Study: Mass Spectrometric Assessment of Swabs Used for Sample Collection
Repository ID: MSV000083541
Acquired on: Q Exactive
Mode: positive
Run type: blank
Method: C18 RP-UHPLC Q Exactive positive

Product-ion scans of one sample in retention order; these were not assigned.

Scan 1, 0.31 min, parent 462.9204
#mass  Int. [%]
129.0523  24.2
198.9647  12.0
242.9548  100.0

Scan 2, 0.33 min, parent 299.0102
#mass  Int. [%]
118.0865  83.6
163.0282  80.1
200.9745  65.8
205.0386  100.0
210.9590  35.2
217.0388  35.2
228.9696  59.6
229.0048  50.9
242.9851  55.5
299.0114  100.0

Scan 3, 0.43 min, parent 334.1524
#mass  Int. [%]
89.0598  72.8
97.0651  80.9
105.8927  46.6
121.0859  75.1
133.0862  87.3
163.0282  84.2
195.1231  93.4
207.1234  100.0
221.0348  67.8

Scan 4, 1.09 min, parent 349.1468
#mass  Int. [%]
259.1162  4.6
275.1096  14.3
331.1005  4.7
349.1473  100.0

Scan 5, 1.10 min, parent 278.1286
#mass  Int. [%]
259.1152  100.0
260.1185  21.9
278.1292  15.0

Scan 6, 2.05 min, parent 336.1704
#mass  Int. [%]
303.1411  100.0
304.1445  25.8
336.1710  12.9

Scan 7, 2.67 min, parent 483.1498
#mass  Int. [%]
87.0442  16.5
89.0597  10.7
205.0157  13.9
249.0427  18.6
306.0391  10.9
394.0947  15.5
425.1480  16.3
450.2026  15.2
451.1962  18.1
483.1549  100.0

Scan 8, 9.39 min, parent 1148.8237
#mass  Int. [%]
89.0598  3.6
199.1693  11.9
227.2008  100.0
228.2040  6.0
255.2319  11.6

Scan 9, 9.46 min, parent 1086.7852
#mass  Int. [%]
89.0599  3.1
171.1379  20.4
199.1693  17.1
227.2008  100.0
228.2041  3.2
255.2320  17.7
283.2638  17.3

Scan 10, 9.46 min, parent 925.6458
#mass  Int. [%]
171.1376  11.5
199.1709  9.5
227.2008  100.0
228.2048  10.9
255.2330  7.8
283.2627  11.1
285.2062  8.6

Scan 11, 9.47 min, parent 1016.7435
#mass  Int. [%]
199.1693  12.4
227.2007  100.0
228.2040  5.9
255.2317  12.6
